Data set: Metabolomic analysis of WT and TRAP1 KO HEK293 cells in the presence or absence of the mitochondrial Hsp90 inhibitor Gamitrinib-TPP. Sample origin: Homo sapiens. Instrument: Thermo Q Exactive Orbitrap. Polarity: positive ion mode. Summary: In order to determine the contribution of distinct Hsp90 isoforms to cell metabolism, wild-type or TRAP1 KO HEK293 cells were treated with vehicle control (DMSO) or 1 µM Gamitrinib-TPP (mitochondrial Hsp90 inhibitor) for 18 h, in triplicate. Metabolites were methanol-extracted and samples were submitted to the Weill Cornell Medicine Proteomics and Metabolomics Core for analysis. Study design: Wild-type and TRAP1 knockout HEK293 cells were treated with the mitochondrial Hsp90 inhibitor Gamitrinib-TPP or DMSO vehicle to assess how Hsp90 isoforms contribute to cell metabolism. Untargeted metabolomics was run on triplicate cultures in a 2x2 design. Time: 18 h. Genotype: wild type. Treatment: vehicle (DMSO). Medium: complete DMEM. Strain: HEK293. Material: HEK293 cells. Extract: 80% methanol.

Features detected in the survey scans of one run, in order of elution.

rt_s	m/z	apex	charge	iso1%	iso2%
742	657.101	7.3e4	-	-	-
742	184.062	5.0e4	-	-	-
742	140.107	5.0e4	-	-	-
742	186.034	4.9e4	-	-	-
742	716.063	4.2e4	-	-	-
742	667.127	3.2e4	-	-	-
742	70.456	3.1e4	-	-	-
742	143.082	3.0e4	-	-	-
742	157.097	2.7e4	-	-	-
742	682.182	2.6e4	-	-	-
742	184.086	2.6e4	-	-	-
742	164.107	2.6e4	-	-	-
742	698.053	2.2e4	-	-	-
742	228.232	2.0e4	-	-	-
742	202.107	2.0e4	-	-	-
744	645.146	1.7e5	1	23	-
744	276.155	6.8e4	-	-	-
744	465.111	5.8e4	-	-	-
744	150.091	5.4e4	-	-	-
744	856.141	4.6e4	-	-	-
744	212.079	3.7e4	-	-	-
744	650.621	3.5e4	-	-	-
744	889.113	3.3e4	-	-	-
744	672.070	3.3e4	-	-	-
744	113.046	2.4e4	-	-	-
744	284.080	2.3e4	-	-	-
745	212.030	1.9e5	1	14	-
745	212.026	1.1e5	-	-	-
745	184.082	1.0e5	-	-	-
745	184.080	8.8e4	-	-	-
745	223.063	6.8e4	-	-	-
745	123.979	6.8e4	-	-	-
745	212.021	5.6e4	-	-	-
745	212.010	5.5e4	-	-	-
745	223.084	4.6e4	-	-	-
745	212.069	4.0e4	-	-	-
745	315.059	3.9e4	-	-	-
745	667.087	3.8e4	-	-	-
745	263.107	2.9e4	-	-	-
746	867.132	2.4e5	-	-	-
746	343.112	1.5e5	-	-	-
746	519.127	1.1e5	-	-	-
746	257.042	1.1e5	-	-	-
746	681.180	1.1e5	-	-	-
746	122.995	1.0e5	-	-	-
746	235.028	8.4e4	-	-	-
746	446.064	8.2e4	-	-	-
746	225.079	7.3e4	-	-	-
746	224.073	6.9e4	-	-	-
746	761.613	6.4e4	-	-	-
746	178.053	5.5e4	-	-	-
746	856.181	5.2e4	-	-	-
746	170.058	5.0e4	-	-	-
746	316.065	4.2e4	-	-	-
746	124.059	3.9e4	-	-	-
746	892.214	3.2e4	-	-	-
746	304.175	3.1e4	-	-	-
747	249.999	1.9e5	-	-	-
747	325.102	1.7e5	-	-	-
747	483.046	1.4e5	-	-	-
747	184.065	1.1e5	-	-	-
747	194.085	9.2e4	-	-	-
747	325.043	8.4e4	-	-	-
747	184.067	8.0e4	-	-	-
747	750.623	7.0e4	-	-	-
747	461.035	6.3e4	-	-	-
747	165.006	6.2e4	-	-	-
747	185.071	5.3e4	-	-	-
747	405.068	5.2e4	-	-	-
747	282.118	4.9e4	-	-	-
747	756.139	4.7e4	-	-	-
747	70.456	4.7e4	-	-	-
747	455.076	4.5e4	-	-	-
747	167.045	4.3e4	-	-	-
747	606.144	4.1e4	-	-	-
747	133.074	3.9e4	-	-	-
747	656.597	3.5e4	-	-	-
747	275.039	3.4e4	-	-	-
747	519.179	2.8e4	-	-	-
747	235.022	2.6e4	-	-	-
747	400.244	2.5e4	-	-	-
747	264.040	2.4e4	-	-	-
748	194.033	1.8e5	-	-	-
748	258.110	8.8e4	-	-	-
748	452.133	8.7e4	-	-	-
748	263.050	6.3e4	-	-	-
748	676.071	6.2e4	-	-	-
748	415.149	5.5e4	-	-	-
748	645.105	5.2e4	-	-	-
748	125.000	4.6e4	-	-	-
748	239.031	3.7e4	-	-	-
748	367.998	3.3e4	-	-	-
748	175.054	3.0e4	-	-	-
748	158.118	3.0e4	-	-	-
748	141.091	2.8e4	-	-	-
748	152.021	2.8e4	-	-	-
748	160.043	2.5e4	-	-	-
748	156.080	1.8e4	-	-	-
750	340.028	1.8e5	-	-	-
750	275.051	7.4e4	-	-	-
750	296.098	7.2e4	-	-	-
750	850.107	6.9e4	-	-	-
750	520.201	6.7e4	-	-	-
750	138.091	6.3e4	-	-	-
750	152.071	5.1e4	-	-	-
750	293.182	4.8e4	-	-	-
750	868.134	4.5e4	-	-	-
750	869.096	4.3e4	-	-	-
750	227.060	4.1e4	-	-	-
750	491.032	3.9e4	-	-	-
750	170.118	3.6e4	-	-	-
750	231.988	3.6e4	-	-	-
750	156.102	3.5e4	-	-	-
750	739.632	2.8e4	-	-	-
750	152.082	2.7e4	-	-	-
751	615.154	1.3e5	-	-	-
751	394.193	9.4e4	-	-	-
751	184.048	6.0e4	-	-	-
751	447.172	4.8e4	-	-	-
751	441.145	4.7e4	-	-	-
751	228.196	4.4e4	-	-	-
751	273.144	4.1e4	-	-	-
751	173.140	3.6e4	-	-	-
751	548.260	3.5e4	-	-	-
751	473.141	3.2e4	-	-	-
751	324.129	3.2e4	-	-	-
751	84.291	2.5e4	-	-	-
751	230.230	2.2e4	-	-	-
751	216.160	2.1e4	-	-	-
752	639.072	1.9e5	1	14	-
752	235.092	1.0e5	-	-	-
752	249.054	1.0e5	-	-	-
752	217.129	3.7e4	-	-	-
752	510.027	3.7e4	-	-	-
752	207.078	3.4e4	-	-	-
752	466.214	3.3e4	-	-	-
752	278.087	3.1e4	-	-	-
752	872.089	2.4e4	-	-	-
752	537.166	2.2e4	-	-	-
752	271.036	2.2e4	-	-	-
752	125.082	2.0e4	-	-	-
752	348.070	1.8e4	-	-	-
753	819.124	2.7e5	1	25	-
753	262.103	2.1e5	-	-	-
753	405.009	9.4e4	-	-	-
753	249.144	8.9e4	-	-	-
753	324.059	6.7e4	-	-	-
753	596.163	6.3e4	-	-	-
753	199.181	6.3e4	-	-	-
753	661.054	5.8e4	-	-	-
753	616.045	5.1e4	-	-	-
753	520.254	4.8e4	-	-	-
753	144.138	4.7e4	-	-	-
753	189.123	3.4e4	-	-	-
753	72.081	3.2e4	-	-	-
753	252.144	3.0e4	-	-	-
753	253.970	3.0e4	-	-	-
753	447.066	2.9e4	-	-	-
753	127.050	2.6e4	-	-	-
753	174.113	2.6e4	-	-	-
753	245.113	2.5e4	-	-	-
753	157.134	2.4e4	-	-	-
753	416.118	2.3e4	-	-	-
753	252.108	2.2e4	-	-	-
753	225.135	2.0e4	-	-	-
753	150.058	2.0e4	-	-	-
754	237.996	1.9e5	-	-	-
754	422.036	1.5e5	1	14	-
754	335.073	1.0e5	-	-	-
754	172.116	4.5e4	-	-	-
754	616.158	4.5e4	-	-	-
754	350.228	4.0e4	-	-	-
754	241.227	4.0e4	-	-	-
754	167.082	3.8e4	-	-	-
754	172.097	3.8e4	-	-	-
754	169.080	3.1e4	-	-	-
754	159.077	2.3e4	-	-	-
754	123.100	2.1e4	-	-	-
756	841.106	1.3e5	-	-	-
756	158.096	5.5e4	-	-	-
756	863.088	5.2e4	-	-	-
756	128.954	4.6e4	-	-	-
756	471.219	4.0e4	-	-	-
756	472.001	3.1e4	-	-	-
756	126.066	3.1e4	-	-	-
756	228.232	2.8e4	-	-	-
756	213.160	1.9e4	-	-	-
756	87.092	1.9e4	-	-	-
756	146.019	1.8e4	-	-	-
757	367.117	2.7e5	1	14	-
757	331.147	3.6e4	-	-	-
757	393.297	3.2e4	-	-	-
757	166.107	2.9e4	-	-	-
757	618.145	2.7e4	-	-	-
757	267.038	2.5e4	-	-	-
757	206.085	1.9e4	-	-	-
757	182.032	1.9e4	-	-	-
758	499.116	2.5e5	-	-	-
758	407.109	2.0e5	-	-	-
758	450.019	1.7e5	-	-	-
